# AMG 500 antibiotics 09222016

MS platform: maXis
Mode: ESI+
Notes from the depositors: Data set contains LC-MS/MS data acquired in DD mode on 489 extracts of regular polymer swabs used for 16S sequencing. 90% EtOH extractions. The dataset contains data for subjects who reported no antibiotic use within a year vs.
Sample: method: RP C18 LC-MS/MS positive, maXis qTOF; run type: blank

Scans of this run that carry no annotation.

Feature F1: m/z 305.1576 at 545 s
99.0843 Th, 78; 167.1384 Th, 54; 173.1340 Th, 72; 199.1712 Th, 60; 202.1091 Th, 68; 277.2498 Th, 64; 303.1392 Th, 394; 305.1543 Th, 999

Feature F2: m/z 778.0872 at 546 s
81.0317 Th, 107; 87.0444 Th, 132; 99.0802 Th, 119; 117.0911 Th, 374; 175.1361 Th, 312; 233.1702 Th, 150; 243.9429 Th, 123; 272.1852 Th, 105; 315.9481 Th, 171; 449.9568 Th, 199; 561.9673 Th, 290; 693.9886 Th, 999; 694.9886 Th, 142; 736.0443 Th, 224

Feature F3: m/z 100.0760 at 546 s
82.0263 Th, 110; 89.9507 Th, 121; 100.0761 Th, 999

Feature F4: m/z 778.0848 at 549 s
117.0911 Th, 436; 170.1200 Th, 112; 175.1324 Th, 342; 186.1198 Th, 175; 187.1265 Th, 124; 224.9245 Th, 100; 233.1743 Th, 235; 243.9446 Th, 126; 273.1927 Th, 102; 292.2998 Th, 135; 357.9631 Th, 126; 693.9870 Th, 999; 694.9960 Th, 112; 736.0391 Th, 281

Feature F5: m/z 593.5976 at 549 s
157.1011 Th, 32; 225.1222 Th, 34; 297.1687 Th, 39; 309.3254 Th, 412; 310.3097 Th, 999; 311.3091 Th, 226; 312.3125 Th, 44; 327.3342 Th, 309; 327.3692 Th, 46; 328.3435 Th, 49; 355.1874 Th, 36; 355.3163 Th, 34; 575.5920 Th, 36; 593.5988 Th, 408

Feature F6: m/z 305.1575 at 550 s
119.0887 Th, 92; 122.0352 Th, 73; 148.0477 Th, 64; 167.1041 Th, 96; 199.1639 Th, 50; 263.0850 Th, 69; 303.1387 Th, 399; 305.1579 Th, 999

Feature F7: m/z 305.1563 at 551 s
91.0539 Th, 94; 156.0902 Th, 52; 199.1669 Th, 81; 212.2192 Th, 92; 242.1422 Th, 144; 302.0686 Th, 73; 303.1425 Th, 311; 305.1569 Th, 999

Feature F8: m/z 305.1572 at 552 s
113.0600 Th, 140; 150.1255 Th, 105; 150.9518 Th, 137; 214.0504 Th, 148; 285.1551 Th, 78; 288.1895 Th, 94; 303.1065 Th, 70; 303.1400 Th, 453; 303.2338 Th, 78; 303.3083 Th, 195; 305.1586 Th, 999

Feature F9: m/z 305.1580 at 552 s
85.0636 Th, 97; 153.0538 Th, 82; 161.1320 Th, 97; 198.1186 Th, 88; 199.1655 Th, 100; 200.1651 Th, 120; 303.1410 Th, 346; 303.1735 Th, 44; 305.1568 Th, 999

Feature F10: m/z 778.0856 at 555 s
87.0451 Th, 264; 117.0909 Th, 130; 156.1017 Th, 97; 173.1566 Th, 156; 177.1153 Th, 148; 233.1708 Th, 201; 243.9397 Th, 90; 283.2628 Th, 172; 317.9393 Th, 95; 561.9666 Th, 122; 693.9972 Th, 999; 694.9892 Th, 103; 736.0303 Th, 161; 774.5662 Th, 98

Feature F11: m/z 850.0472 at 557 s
108.0879 Th, 32; 117.0904 Th, 55; 175.1312 Th, 67; 243.9394 Th, 29; 245.9348 Th, 52; 246.9249 Th, 30; 317.9366 Th, 30; 319.9324 Th, 30; 543.9571 Th, 44; 675.9769 Th, 75; 695.9847 Th, 25; 808.0001 Th, 999; 809.0022 Th, 145; 850.0571 Th, 103

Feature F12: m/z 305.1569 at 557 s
114.0563 Th, 63; 121.0903 Th, 54; 289.2577 Th, 77; 303.1062 Th, 84; 303.1439 Th, 283; 303.2031 Th, 61; 305.1587 Th, 999

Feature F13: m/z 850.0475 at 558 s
117.0924 Th, 110; 166.1272 Th, 26; 175.1293 Th, 63; 227.9262 Th, 45; 245.9376 Th, 151; 246.9226 Th, 91; 247.9347 Th, 49; 563.9713 Th, 35; 655.9814 Th, 44; 675.9804 Th, 60; 808.0012 Th, 999; 809.0020 Th, 222; 810.0046 Th, 29; 850.0453 Th, 96

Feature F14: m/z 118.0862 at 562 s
100.0350 Th, 103; 118.0865 Th, 999

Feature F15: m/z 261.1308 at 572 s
83.0861 Th, 102; 149.0836 Th, 118; 221.1490 Th, 52; 259.1122 Th, 118; 259.2010 Th, 81; 261.1277 Th, 999

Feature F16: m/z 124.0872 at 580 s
123.0967 Th, 111; 123.8592 Th, 66; 124.0870 Th, 999; 124.1584 Th, 40

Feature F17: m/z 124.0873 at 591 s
122.9692 Th, 58; 123.0942 Th, 58; 123.9643 Th, 138; 124.0869 Th, 999; 124.1137 Th, 101

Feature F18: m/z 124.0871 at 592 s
83.0599 Th, 178; 124.0861 Th, 999

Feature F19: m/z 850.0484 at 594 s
228.9146 Th, 50; 245.9383 Th, 50; 246.9207 Th, 111; 266.9305 Th, 69; 319.9323 Th, 103; 320.9218 Th, 49; 339.9431 Th, 76; 496.3332 Th, 58; 563.9620 Th, 55; 675.9777 Th, 80; 808.0018 Th, 999; 809.0039 Th, 102; 846.6136 Th, 61; 850.0483 Th, 95

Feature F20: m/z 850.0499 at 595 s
226.9136 Th, 45; 245.9356 Th, 109; 246.9199 Th, 104; 299.9287 Th, 49; 319.9376 Th, 46; 431.9493 Th, 48; 543.9635 Th, 49; 676.0127 Th, 72; 694.0069 Th, 56; 806.5266 Th, 44; 807.9991 Th, 999; 808.9960 Th, 119; 810.0156 Th, 76; 850.0439 Th, 64

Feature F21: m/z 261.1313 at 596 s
133.0914 Th, 97; 146.1041 Th, 118; 231.0793 Th, 82; 261.1283 Th, 999

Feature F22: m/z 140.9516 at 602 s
83.9274 Th, 26; 85.9445 Th, 50; 98.0698 Th, 22; 98.0959 Th, 43; 108.9627 Th, 54; 114.9728 Th, 30; 126.9719 Th, 487; 127.9751 Th, 29; 128.9501 Th, 23; 140.9502 Th, 999

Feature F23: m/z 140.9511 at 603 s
85.0756 Th, 87; 86.9357 Th, 110; 103.9547 Th, 105; 126.9714 Th, 776; 127.9724 Th, 134; 128.9529 Th, 256; 136.9702 Th, 84; 140.9495 Th, 999

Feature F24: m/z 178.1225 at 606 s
119.0483 Th, 163; 120.0523 Th, 145; 146.9628 Th, 83; 161.0822 Th, 60; 178.1253 Th, 999

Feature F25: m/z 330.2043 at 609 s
83.0615 Th, 77; 124.0871 Th, 542; 143.0966 Th, 37; 148.0870 Th, 152; 165.1119 Th, 222; 166.1107 Th, 70; 172.1293 Th, 33; 189.1137 Th, 79; 207.1237 Th, 999; 208.1231 Th, 104; 213.1181 Th, 45; 223.8932 Th, 33; 230.1423 Th, 132; 308.9004 Th, 78

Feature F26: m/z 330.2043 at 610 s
123.9865 Th, 67; 124.0868 Th, 736; 125.0905 Th, 86; 148.0860 Th, 164; 149.0682 Th, 76; 165.1141 Th, 432; 166.0962 Th, 155; 166.1198 Th, 115; 207.1242 Th, 999; 208.1226 Th, 358; 230.1404 Th, 97; 247.1143 Th, 108; 306.0848 Th, 72; 308.8780 Th, 70

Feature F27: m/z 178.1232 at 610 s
91.0540 Th, 141; 115.0527 Th, 113; 119.0464 Th, 147; 119.9755 Th, 104; 123.0741 Th, 76; 135.0822 Th, 68; 136.0915 Th, 93; 136.9263 Th, 56; 142.9637 Th, 54; 146.9601 Th, 110; 148.0891 Th, 150; 155.9808 Th, 141; 162.0894 Th, 56; 178.1243 Th, 999

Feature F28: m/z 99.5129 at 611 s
79.0012 Th, 37; 83.9969 Th, 31; 87.0033 Th, 48; 88.0042 Th, 246; 92.9489 Th, 146; 96.0077 Th, 34; 97.0097 Th, 999; 97.1012 Th, 33; 98.0074 Th, 241

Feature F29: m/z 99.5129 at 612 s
79.0011 Th, 44; 83.9984 Th, 22; 88.0046 Th, 211; 89.0036 Th, 60; 92.9488 Th, 35; 97.0102 Th, 999; 98.0074 Th, 214

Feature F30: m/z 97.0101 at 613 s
79.0037 Th, 79; 81.0569 Th, 45; 84.0011 Th, 53; 85.0068 Th, 160; 88.0054 Th, 402; 88.0998 Th, 86; 91.1059 Th, 19; 92.9492 Th, 78; 94.0124 Th, 169; 97.0101 Th, 999
